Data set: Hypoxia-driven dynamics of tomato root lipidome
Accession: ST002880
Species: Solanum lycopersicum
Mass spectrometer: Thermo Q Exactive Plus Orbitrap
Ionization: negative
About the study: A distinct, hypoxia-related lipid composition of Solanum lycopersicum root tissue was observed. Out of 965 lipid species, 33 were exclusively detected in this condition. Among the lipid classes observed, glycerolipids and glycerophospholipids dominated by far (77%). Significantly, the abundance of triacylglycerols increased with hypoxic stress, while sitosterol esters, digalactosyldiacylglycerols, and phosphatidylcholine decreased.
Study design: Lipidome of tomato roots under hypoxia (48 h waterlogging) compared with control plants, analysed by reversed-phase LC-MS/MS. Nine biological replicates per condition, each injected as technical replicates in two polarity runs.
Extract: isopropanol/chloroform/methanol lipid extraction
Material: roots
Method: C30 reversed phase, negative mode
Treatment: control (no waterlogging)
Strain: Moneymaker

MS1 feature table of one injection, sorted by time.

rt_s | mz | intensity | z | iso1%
119 | 312.9711 | 1.4e5 | - | -
119 | 144.9282 | 9.7e4 | - | -
121 | 415.1854 | 3.7e5 | 1 | 32
121 | 424.2479 | 2.0e5 | 1 | 38
121 | 501.1679 | 1.8e5 | 1 | 48
121 | 115.9606 | 1.3e5 | - | -
121 | 286.9441 | 1.2e5 | - | -
121 | 474.2324 | 1.1e5 | - | -
121 | 540.1455 | 1.0e5 | - | -
121 | 112.9809 | 1.0e5 | - | -
121 | 479.2129 | 8.2e4 | - | -
122 | 384.2265 | 3.6e5 | - | -
122 | 283.0008 | 2.6e5 | - | -
122 | 117.9239 | 2.3e5 | - | -
122 | 423.2115 | 1.7e5 | 1 | 40
124 | 421.2268 | 5.9e5 | - | -
124 | 527.1834 | 5.8e5 | - | -
124 | 440.1510 | 4.4e5 | - | -
124 | 395.1535 | 4.3e5 | - | -
124 | 341.2335 | 4.2e5 | 1 | 20
124 | 573.1735 | 2.8e5 | 1 | 47
124 | 146.0474 | 1.5e5 | - | -
124 | 196.9212 | 1.4e5 | - | -
124 | 327.1805 | 1.4e5 | - | -
124 | 479.2840 | 1.2e5 | - | -
124 | 288.9412 | 1.2e5 | - | -
124 | 228.9938 | 8.1e4 | - | -
124 | 421.1166 | 7.9e4 | - | -
125 | 415.1982 | 3.0e5 | - | -
125 | 507.2724 | 1.9e5 | - | -
125 | 394.1455 | 1.8e5 | - | -
125 | 355.2281 | 1.3e5 | - | -
125 | 341.2123 | 1.1e5 | - | -
127 | 515.2375 | 3.0e5 | 1 | 39
127 | 504.0454 | 2.4e5 | 1 | 34
127 | 249.1496 | 2.1e5 | - | -
127 | 396.2543 | 2.1e5 | 1 | 28
127 | 630.2664 | 1.1e5 | - | -
127 | 438.1351 | 9.3e4 | - | -
127 | 504.2736 | 8.7e4 | - | -
128 | 463.2428 | 5.9e5 | 1 | 28
128 | 599.3396 | 2.1e5 | - | -
128 | 130.0524 | 1.9e5 | - | -
128 | 528.1866 | 1.8e5 | - | -
128 | 559.3124 | 1.4e5 | - | -
128 | 538.3151 | 1.2e5 | - | -
128 | 441.1541 | 1.2e5 | - | -
128 | 367.1847 | 1.1e5 | - | -
128 | 401.1542 | 9.2e4 | - | -
130 | 431.2376 | 2.8e5 | - | -
130 | 113.0232 | 2.2e5 | - | -
132 | 341.1331 | 2.1e5 | - | -
132 | 461.0032 | 1.6e5 | - | -
132 | 450.2628 | 1.6e5 | 1 | 32
132 | 455.2377 | 8.9e4 | - | -
132 | 577.2356 | 8.0e4 | - | -
133 | 629.2632 | 2.6e5 | - | -
135 | 305.2158 | 6.9e5 | 1 | 16
135 | 759.4449 | 3.3e5 | 1 | 49
135 | 611.3561 | 2.3e5 | 1 | 32
135 | 128.9273 | 1.8e5 | - | -
135 | 397.2386 | 1.5e5 | 1 | 33
135 | 499.2967 | 1.1e5 | - | -
135 | 504.3093 | 1.0e5 | - | -
135 | 144.9174 | 8.0e4 | - | -
136 | 136.8904 | 8.8e5 | - | -
136 | 197.8073 | 5.3e5 | - | -
136 | 170.8323 | 4.9e5 | - | -
136 | 168.8353 | 3.2e5 | - | -
136 | 172.8294 | 2.5e5 | - | -
136 | 199.8044 | 2.4e5 | - | -
136 | 478.1542 | 1.4e5 | - | -
136 | 709.2984 | 1.1e5 | - | -
136 | 153.8676 | 1.1e5 | - | -
136 | 353.1460 | 1.0e5 | - | -
136 | 501.2368 | 8.8e4 | - | -
138 | 526.3151 | 7.8e5 | 1 | 29
138 | 322.2388 | 1.6e5 | - | -
138 | 523.3002 | 1.3e5 | - | -
138 | 595.3210 | 1.2e5 | - | -
140 | 549.3161 | 3.3e5 | 1 | 37
140 | 115.9153 | 1.7e5 | - | -
140 | 163.8964 | 1.3e5 | - | -
140 | 137.8906 | 1.1e5 | - | -
140 | 132.8990 | 1.1e5 | - | -
141 | 449.1478 | 2.9e5 | 1 | 33
141 | 135.8936 | 2.6e5 | - | -
141 | 373.1690 | 1.0e5 | - | -
141 | 115.8800 | 8.9e4 | - | -
141 | 456.2579 | 8.2e4 | - | -
141 | 364.2860 | 8.0e4 | - | -
143 | 529.3039 | 2.2e5 | 1 | 28
143 | 461.1478 | 1.1e5 | - | -
143 | 407.2111 | 9.6e4 | - | -
143 | 144.9280 | 9.0e4 | - | -
143 | 144.8656 | 8.3e4 | - | -
144 | 438.2627 | 7.1e5 | 1 | 25
144 | 162.0243 | 4.3e5 | - | -
144 | 477.1523 | 3.8e5 | - | -
146 | 381.2009 | 7.1e5 | 1 | 28
146 | 363.1751 | 6.7e5 | 1 | 19
146 | 488.1937 | 6.4e5 | - | -
146 | 626.2437 | 4.6e5 | - | -
146 | 297.2436 | 2.1e5 | 1 | 21
146 | 388.2706 | 1.8e5 | - | -
146 | 495.1939 | 1.5e5 | - | -
146 | 352.9987 | 1.3e5 | - | -
146 | 355.1851 | 1.1e5 | - | -
146 | 351.1965 | 1.0e5 | - | -
146 | 158.9675 | 8.2e4 | - | -
148 | 344.0787 | 1.6e5 | 1 | 33
148 | 243.1964 | 1.4e5 | - | -
148 | 353.4286 | 1.2e5 | - | -
148 | 146.9302 | 9.5e4 | - | -
148 | 631.3114 | 8.1e4 | - | -
148 | 163.0390 | 7.9e4 | - | -
149 | 571.2889 | 9.0e5 | 1 | 31
149 | 193.9310 | 8.1e4 | - | -
151 | 490.2091 | 1.3e5 | - | -
151 | 565.1833 | 1.2e5 | 1 | 50
151 | 484.2033 | 1.0e5 | - | -
152 | 148.9379 | 1.1e5 | - | -
152 | 527.1950 | 9.3e4 | - | -
154 | 476.0184 | 1.7e5 | - | -
154 | 182.9878 | 1.2e5 | - | -
156 | 483.2001 | 3.1e5 | - | -
156 | 529.1897 | 2.0e5 | 1 | 43
156 | 115.9152 | 1.5e5 | - | -
156 | 116.9225 | 8.2e4 | - | -
157 | 467.2385 | 7.4e5 | 1 | 32
159 | 200.8583 | 4.3e5 | - | -
159 | 283.1705 | 2.0e5 | - | -
159 | 513.2427 | 9.6e4 | - | -
159 | 357.1861 | 8.0e4 | - | -
160 | 304.2284 | 2.9e5 | 1 | 30
160 | 163.1116 | 2.6e5 | - | -
160 | 485.2160 | 2.0e5 | 1 | 23
160 | 353.4251 | 1.5e5 | 1 | 26
160 | 115.9237 | 1.3e5 | - | -
160 | 559.2848 | 1.3e5 | 1 | 32
160 | 352.9930 | 1.1e5 | - | -
160 | 200.8507 | 9.1e4 | - | -
162 | 269.2124 | 3.0e5 | 1 | 17
162 | 467.2055 | 2.7e5 | 1 | 35
162 | 367.2279 | 1.9e5 | - | -
162 | 548.3004 | 1.8e5 | - | -
162 | 433.2265 | 1.7e5 | - | -
162 | 513.1951 | 1.3e5 | 1 | 34
162 | 177.0910 | 1.1e5 | - | -
162 | 374.3276 | 8.7e4 | - | -
164 | 353.2307 | 1.7e5 | 1 | 31
165 | 353.1941 | 1.4e5 | - | -
167 | 319.2314 | 2.7e5 | 1 | 25
168 | 115.9147 | 1.3e5 | - | -
168 | 505.3011 | 8.8e4 | - | -
170 | 483.2736 | 6.0e5 | 1 | 27
172 | 411.2545 | 4.3e5 | 1 | 24
172 | 445.1779 | 3.7e5 | - | -
172 | 629.2687 | 1.9e5 | - | -
172 | 561.3287 | 1.8e5 | - | -
172 | 443.3491 | 1.8e5 | - | -
172 | 501.1001 | 1.7e5 | - | -
172 | 489.1972 | 1.6e5 | - | -
172 | 482.1037 | 8.7e4 | - | -
173 | 194.9237 | 7.4e5 | - | -
173 | 583.2793 | 3.6e5 | 1 | 36
173 | 480.2734 | 2.9e5 | - | -
173 | 377.1906 | 2.9e5 | 1 | 24
173 | 481.2503 | 2.3e5 | - | -
173 | 337.2174 | 2.1e5 | 1 | 37
173 | 599.1734 | 1.8e5 | - | -
173 | 491.1679 | 1.8e5 | 1 | 44
173 | 463.1638 | 1.6e5 | - | -
173 | 343.1852 | 1.5e5 | - | -
173 | 464.1363 | 1.5e5 | - | -
173 | 466.1087 | 1.3e5 | - | -
173 | 328.0986 | 1.3e5 | - | -
173 | 482.2533 | 1.2e5 | - | -
173 | 158.9674 | 1.2e5 | - | -
173 | 509.2851 | 1.0e5 | - | -
173 | 479.1581 | 9.3e4 | - | -
175 | 142.9279 | 8.1e5 | - | -
175 | 131.0601 | 7.6e5 | - | -
175 | 518.1831 | 6.9e5 | 1 | 37
175 | 417.2287 | 6.1e5 | 1 | 24
175 | 344.0934 | 5.8e5 | 1 | 17
175 | 299.0957 | 4.8e5 | - | -
175 | 130.9278 | 4.2e5 | - | -
175 | 235.9259 | 2.3e5 | - | -
175 | 162.0246 | 2.0e5 | - | -
175 | 395.2230 | 1.9e5 | 1 | 24
175 | 578.3467 | 1.9e5 | 1 | 35
175 | 151.0042 | 1.9e5 | - | -
175 | 115.9594 | 1.8e5 | - | -
175 | 381.0850 | 1.7e5 | - | -
175 | 379.2280 | 1.5e5 | - | -
175 | 163.0285 | 1.5e5 | - | -
175 | 383.2231 | 1.4e5 | - | -
175 | 164.0358 | 1.3e5 | - | -
175 | 359.1802 | 1.3e5 | - | -
175 | 395.2591 | 1.3e5 | - | -
175 | 158.9813 | 1.3e5 | - | -
175 | 390.0203 | 1.3e5 | - | -
175 | 527.3282 | 1.3e5 | - | -
175 | 577.3472 | 1.2e5 | - | -
175 | 442.0891 | 1.1e5 | - | -
175 | 401.2004 | 9.7e4 | - | -
175 | 562.1666 | 9.5e4 | - | -
175 | 531.2692 | 9.1e4 | - | -
175 | 689.2605 | 8.2e4 | - | -
175 | 442.2613 | 8.1e4 | - | -
175 | 178.0436 | 8.0e4 | - | -
175 | 543.2694 | 7.9e4 | - | -
176 | 117.9178 | 7.7e5 | - | -
176 | 666.2295 | 7.0e5 | 1 | 44
176 | 114.9327 | 6.2e5 | - | -
176 | 147.0553 | 2.8e5 | - | -
176 | 503.2529 | 2.7e5 | - | -
176 | 181.9732 | 1.9e5 | - | -
176 | 666.0602 | 1.9e5 | - | -
176 | 115.9152 | 1.6e5 | - | -
176 | 599.2742 | 1.5e5 | 1 | 48
176 | 520.1988 | 1.4e5 | - | -
176 | 394.8872 | 1.4e5 | - | -
176 | 650.2514 | 1.3e5 | - | -
176 | 144.9162 | 1.2e5 | - | -
176 | 541.9801 | 1.0e5 | - | -
176 | 165.0285 | 9.8e4 | - | -
176 | 144.9783 | 9.8e4 | - | -
176 | 386.1258 | 9.4e4 | - | -
176 | 387.2181 | 8.8e4 | - | -
176 | 342.2650 | 8.8e4 | - | -
176 | 630.2718 | 8.8e4 | - | -
176 | 614.2713 | 8.6e4 | - | -
176 | 947.6107 | 8.5e4 | - | -
176 | 527.0789 | 8.4e4 | - | -
176 | 166.0467 | 7.9e4 | - | -
178 | 585.3049 | 4.5e5 | 1 | 27
178 | 115.8786 | 1.5e5 | - | -
178 | 547.3002 | 1.4e5 | - | -
178 | 613.2673 | 1.3e5 | - | -
178 | 608.1719 | 9.8e4 | - | -
178 | 651.2553 | 9.7e4 | - | -
178 | 177.0548 | 7.9e4 | - | -
180 | 440.0933 | 8.2e5 | 1 | 27
180 | 634.2567 | 3.5e5 | 1 | 38
180 | 299.2593 | 3.5e5 | 1 | 26
180 | 328.0042 | 2.8e5 | - | -
180 | 431.2375 | 2.7e5 | 1 | 22
180 | 391.2704 | 1.9e5 | 1 | 40
180 | 559.3014 | 1.3e5 | - | -
180 | 297.1861 | 1.3e5 | - | -
180 | 326.0623 | 1.0e5 | - | -
180 | 522.2070 | 1.0e5 | - | -
180 | 330.9502 | 1.0e5 | - | -
180 | 491.2743 | 9.9e4 | - | -
180 | 513.0443 | 9.3e4 | - | -
180 | 144.8653 | 9.3e4 | - | -
180 | 501.2973 | 8.7e4 | - | -
181 | 166.9776 | 2.8e5 | - | -
181 | 441.2582 | 2.3e5 | - | -
181 | 390.2863 | 1.7e5 | 1 | 31
181 | 458.2739 | 1.2e5 | - | -
181 | 627.2838 | 9.9e4 | 1 | 43
181 | 506.1400 | 8.8e4 | - | -
181 | 298.9778 | 8.5e4 | - | -
183 | 699.3818 | 2.9e5 | 1 | 42
183 | 168.9773 | 1.3e5 | - | -
184 | 173.9253 | 5.6e5 | - | -
184 | 480.3094 | 1.5e5 | - | -
184 | 807.4026 | 1.3e5 | 1 | 60
184 | 530.3020 | 1.0e5 | - | -
184 | 446.1816 | 8.8e4 | - | -
184 | 165.9079 | 8.0e4 | - | -
188 | 517.2531 | 1.9e5 | 1 | 45
188 | 365.2699 | 1.1e5 | - | -
189 | 453.2540 | 7.1e5 | 1 | 27
189 | 115.8799 | 1.0e5 | - | -
189 | 647.2255 | 9.7e4 | - | -
191 | 112.9802 | 1.3e5 | - | -
191 | 664.2046 | 1.2e5 | - | -
191 | 255.2327 | 8.2e4 | - | -
192 | 381.2318 | 7.0e5 | 1 | 22
192 | 399.1269 | 4.3e5 | - | -
192 | 445.1273 | 3.0e5 | 1 | 21
192 | 115.9151 | 1.7e5 | - | -
192 | 115.9597 | 1.6e5 | - | -
192 | 617.3153 | 8.6e4 | - | -
192 | 397.2410 | 8.1e4 | - | -
192 | 442.1305 | 8.1e4 | - | -
194 | 135.8936 | 5.1e5 | - | -
194 | 201.1126 | 4.7e5 | - | -
194 | 170.8324 | 4.0e5 | - | -
194 | 181.0710 | 3.0e5 | - | -
194 | 134.0460 | 2.9e5 | - | -
194 | 116.0340 | 2.7e5 | - | -
194 | 168.8354 | 2.7e5 | - | -
194 | 143.0338 | 2.6e5 | - | -
194 | 128.0340 | 2.6e5 | - | -
194 | 132.8990 | 2.6e5 | - | -
194 | 201.0762 | 2.5e5 | - | -
194 | 158.0813 | 1.9e5 | - | -
194 | 261.1345 | 1.9e5 | - | -
194 | 172.0970 | 1.8e5 | - | -
194 | 215.1284 | 1.5e5 | - | -
194 | 183.8972 | 1.3e5 | - | -
194 | 130.0497 | 1.3e5 | - | -
194 | 119.0336 | 1.2e5 | - | -
194 | 233.1029 | 1.1e5 | - | -
194 | 137.8906 | 1.1e5 | - | -
194 | 483.2363 | 1.0e5 | - | -
194 | 269.1395 | 1.0e5 | - | -
194 | 227.1286 | 1.0e5 | - | -
194 | 163.0239 | 8.7e4 | - | -
194 | 247.1186 | 8.5e4 | - | -
196 | 615.2511 | 2.7e5 | 1 | 41
196 | 515.2105 | 2.7e5 | 1 | 43
196 | 566.3464 | 2.2e5 | 1 | 36
196 | 470.2243 | 1.7e5 | - | -
196 | 504.2563 | 1.3e5 | - | -
196 | 370.1090 | 1.0e5 | - | -
196 | 935.3954 | 8.7e4 | - | -
197 | 130.9277 | 4.2e5 | - | -
197 | 148.9177 | 2.0e5 | - | -
197 | 432.2967 | 1.7e5 | - | -
197 | 158.9676 | 1.4e5 | - | -
197 | 661.2415 | 1.2e5 | 1 | 69
197 | 428.1296 | 1.1e5 | - | -
197 | 325.1115 | 9.9e4 | - | -
199 | 115.9234 | 1.5e5 | - | -
199 | 540.2986 | 8.9e4 | - | -
199 | 151.9879 | 8.3e4 | - | -
200 | 444.1247 | 8.8e5 | - | -
200 | 207.0505 | 4.9e5 | - | -
200 | 572.3842 | 2.3e5 | - | -
200 | 161.0445 | 2.2e5 | - | -
200 | 112.9882 | 1.4e5 | - | -
200 | 158.9091 | 1.3e5 | - | -
200 | 653.2731 | 1.2e5 | 1 | 49
200 | 447.1324 | 9.1e4 | - | -
202 | 299.2017 | 4.0e5 | 1 | 22
202 | 409.2267 | 4.0e5 | 1 | 24
202 | 497.2890 | 3.8e5 | 1 | 23
202 | 488.2459 | 3.1e5 | - | -
202 | 655.4371 | 3.0e5 | 1 | 46
202 | 473.2830 | 2.5e5 | 1 | 31
202 | 519.3119 | 1.7e5 | 1 | 31
202 | 539.2951 | 1.6e5 | - | -
202 | 436.2682 | 1.5e5 | - | -
202 | 482.2579 | 1.4e5 | - | -
202 | 158.9817 | 1.4e5 | - | -
202 | 345.2079 | 1.3e5 | - | -
202 | 607.2828 | 1.2e5 | 1 | 54
202 | 400.1314 | 1.0e5 | - | -
204 | 112.9806 | 1.4e5 | - | -
205 | 115.9154 | 1.5e5 | - | -
205 | 373.1959 | 7.9e4 | - | -
207 | 425.2581 | 5.3e5 | 1 | 25
207 | 356.2315 | 4.1e5 | - | -
207 | 484.3317 | 3.1e5 | - | -
207 | 478.2939 | 2.2e5 | 1 | 28
207 | 445.2531 | 1.1e5 | - | -
207 | 500.1511 | 9.8e4 | - | -
207 | 508.3072 | 8.5e4 | - | -
208 | 469.2208 | 7.2e5 | - | -
208 | 557.2845 | 1.8e5 | - | -
208 | 257.2123 | 1.6e5 | - | -
208 | 550.2273 | 1.4e5 | 1 | 56
208 | 507.3049 | 1.4e5 | - | -
208 | 494.1867 | 1.1e5 | - | -
208 | 491.2376 | 7.9e4 | - | -
210 | 368.2807 | 5.1e5 | 1 | 24
210 | 545.2845 | 3.2e5 | 1 | 46
210 | 591.2902 | 2.1e5 | 1 | 36
210 | 534.2145 | 1.2e5 | - | -
210 | 470.2877 | 9.0e4 | - | -
210 | 116.9313 | 7.9e4 | - | -
212 | 168.8353 | 2.5e5 | - | -
212 | 112.9451 | 1.3e5 | - | -
212 | 293.8699 | 1.3e5 | - | -
212 | 504.3403 | 1.2e5 | - | -
212 | 277.8749 | 1.1e5 | - | -
212 | 319.8172 | 1.0e5 | - | -
212 | 779.4070 | 9.0e4 | - | -
213 | 170.8323 | 3.3e5 | - | -
213 | 172.8291 | 2.1e5 | - | -
213 | 197.8072 | 2.1e5 | - | -
213 | 195.8103 | 2.0e5 | - | -
213 | 557.3585 | 1.6e5 | - | -
213 | 520.1557 | 1.1e5 | - | -
213 | 559.1667 | 8.6e4 | - | -
213 | 187.9259 | 8.1e4 | - | -
215 | 524.2995 | 4.7e5 | 1 | 31
215 | 469.2835 | 3.9e5 | - | -
215 | 821.4181 | 3.3e5 | 1 | 63
215 | 219.2781 | 3.3e5 | - | -
215 | 503.3382 | 1.8e5 | - | -
215 | 101.9227 | 1.7e5 | - | -
215 | 713.3970 | 1.2e5 | 1 | 50
215 | 650.2187 | 9.2e4 | - | -
